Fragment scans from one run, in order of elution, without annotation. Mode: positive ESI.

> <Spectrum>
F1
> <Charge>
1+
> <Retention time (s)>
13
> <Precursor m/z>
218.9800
 Product m/z    rel. int.
     76.0010            5
     84.0808           10
     84.9598           24
    116.9883            7
    129.1027            6
    134.9985           23
    144.1019            6
    162.9941           22
    172.9781           27
    182.9617            7
    190.9886          203
    191.9894           26
    200.9729          153
    201.9738           26
    204.0772            6
    218.9837          999
//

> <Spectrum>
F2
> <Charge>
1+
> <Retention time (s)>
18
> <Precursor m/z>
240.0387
 Product m/z    rel. int.
     68.9107           10
    109.0758           12
    120.0114           18
    151.9838           18
    165.9864           18
    166.0018          139
    184.0123          323
    185.0143           16
    192.0177           17
    197.9516           82
    210.0288           24
    213.0026           12
    215.9632           22
    222.0277           22
    240.0387          999
//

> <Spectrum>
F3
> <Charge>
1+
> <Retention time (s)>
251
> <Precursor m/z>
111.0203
 Product m/z    rel. int.
     55.0184           15
     55.0548           62
     55.9348           82
     67.0546           25
     68.9629           18
     69.9343          314
     70.9421          254
     70.9582          663
     72.9376           19
     77.9990           57
     78.9992           20
     83.0493           16
     87.0041          206
     88.0043          999
     88.9525           89
     88.9684          194
     89.0020          126
     91.0546           16
     93.0702           20
     97.0096          431
     98.0071           78
    106.0148           21
//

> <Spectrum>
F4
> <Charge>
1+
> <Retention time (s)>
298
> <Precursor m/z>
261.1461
 Product m/z    rel. int.
     84.9598           39
     91.0541           30
    105.0702           28
    119.0856          110
    132.8989           29
    237.9089          108
    261.1463          999
//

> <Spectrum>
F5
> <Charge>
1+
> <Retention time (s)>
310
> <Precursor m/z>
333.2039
 Product m/z    rel. int.
     57.0340           45
     91.0543           51
     95.0853           59
    105.0701          121
    109.0652           60
    119.0854           57
    131.0855           92
    145.1013           61
    147.1168           92
    173.1327           69
    185.1331           90
    241.1953           65
    280.0323           49
    333.2049          999
//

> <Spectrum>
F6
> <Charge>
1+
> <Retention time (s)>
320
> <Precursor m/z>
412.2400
 Product m/z    rel. int.
    190.1536          196
    235.1317          999
//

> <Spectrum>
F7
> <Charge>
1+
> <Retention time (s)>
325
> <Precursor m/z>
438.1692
 Product m/z    rel. int.
     72.9376           55
     90.9478          114
    191.1604           63
    277.1029           79
    347.1309          306
    352.3617           64
    365.1412          999
    366.1446          122
    383.1515          276
    422.4112           67
//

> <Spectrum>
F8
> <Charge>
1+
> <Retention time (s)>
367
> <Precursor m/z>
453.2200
 Product m/z    rel. int.
     55.9800           42
    124.8528           50
    190.1045           46
    229.0751          352
    247.0860           53
    269.1061           56
    285.1004           77
    313.2732          105
    333.1733          734
    334.1760           45
    351.1845          999
    369.1959          304
    407.2108           73
//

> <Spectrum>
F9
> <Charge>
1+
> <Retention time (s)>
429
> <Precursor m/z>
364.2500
 Product m/z    rel. int.
     57.0705           50
     71.0858           37
     89.0596           84
    167.1330           33
    223.1314           52
    364.2533          999
//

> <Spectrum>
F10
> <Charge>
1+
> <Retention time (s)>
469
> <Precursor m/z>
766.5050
 Product m/z    rel. int.
     55.9349          154
     72.9375          181
     90.9477          135
    128.9636           31
    129.9709           36
    133.9664           45
    151.9767           49
    238.0641           85
    251.0731           32
    252.0806          110
    256.0755          132
    270.0564           29
    270.0923           47
    334.1568          166
    335.1642          162
    336.1746          999
    337.1819          458
    339.2893          432
    354.1871          133
    355.1935          270
    410.2130          255
    411.2196          118
//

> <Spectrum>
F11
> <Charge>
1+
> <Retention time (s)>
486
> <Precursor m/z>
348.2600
 Product m/z    rel. int.
     54.4766           92
     60.8408           88
     62.5106           95
     66.8262           95
     67.8190           98
     79.1157          112
     82.3827          104
     97.8822          105
    114.7300          112
    348.2600          999
//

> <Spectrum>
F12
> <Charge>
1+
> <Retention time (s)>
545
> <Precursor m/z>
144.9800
 Product m/z    rel. int.
     61.9282           11
     62.9295          201
    103.9556          117
    120.9649           44
    121.9662          999
    122.9644           17
    144.9822           36
//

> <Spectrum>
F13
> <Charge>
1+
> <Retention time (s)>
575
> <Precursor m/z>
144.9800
 Product m/z    rel. int.
     62.9295          177
    103.9556          128
    120.9648           26
    121.9661          999
    144.9820           38
//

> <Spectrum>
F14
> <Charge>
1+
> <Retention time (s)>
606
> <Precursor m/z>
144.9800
 Product m/z    rel. int.
     62.9295          186
    103.9556          114
    121.9662          999
    144.9822           31
//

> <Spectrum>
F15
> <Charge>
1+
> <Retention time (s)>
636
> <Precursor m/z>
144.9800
 Product m/z    rel. int.
     62.9295          183
    103.9557          104
    121.9662          999
    144.9828           26
//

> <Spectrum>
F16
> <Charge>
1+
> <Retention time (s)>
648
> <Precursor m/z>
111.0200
 Product m/z    rel. int.
     57.1680          362
     70.0655          999
     71.1283          354
     80.2848          438
     80.6108          434
//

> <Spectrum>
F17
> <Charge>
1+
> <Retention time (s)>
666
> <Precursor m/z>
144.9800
 Product m/z    rel. int.
     62.9295          197
    103.9556          117
    121.9662          999
    144.9821           22
//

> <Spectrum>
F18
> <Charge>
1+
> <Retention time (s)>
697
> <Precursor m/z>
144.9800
 Product m/z    rel. int.
     62.9295          181
    103.9555          112
    121.9662          999
    122.9694           12
    144.9822           30
//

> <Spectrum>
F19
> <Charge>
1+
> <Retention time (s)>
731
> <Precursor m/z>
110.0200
 Product m/z    rel. int.
     68.9629           48
     69.9343          288
     70.9421           54
     71.9296           17
     72.9374           67
     74.9979           11
     77.9990          168
     86.0065           20
     86.9735           16
     87.0042          999
     87.9447           11
     88.0042           61
     88.9525           20
     90.9478           30
     96.0093           74
     97.0096           32
//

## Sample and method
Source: Mus musculus
Instrument: Q Exactive
Study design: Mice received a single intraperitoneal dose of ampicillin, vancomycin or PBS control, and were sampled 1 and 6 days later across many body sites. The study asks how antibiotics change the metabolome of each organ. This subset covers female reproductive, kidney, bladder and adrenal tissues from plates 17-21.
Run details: sex: female; material: ovary; extract: methanol-water (1:1); method: C18 reverse phase, positive ESI, Q Exactive
Title: ABX 3D Mouse Plates 17-21
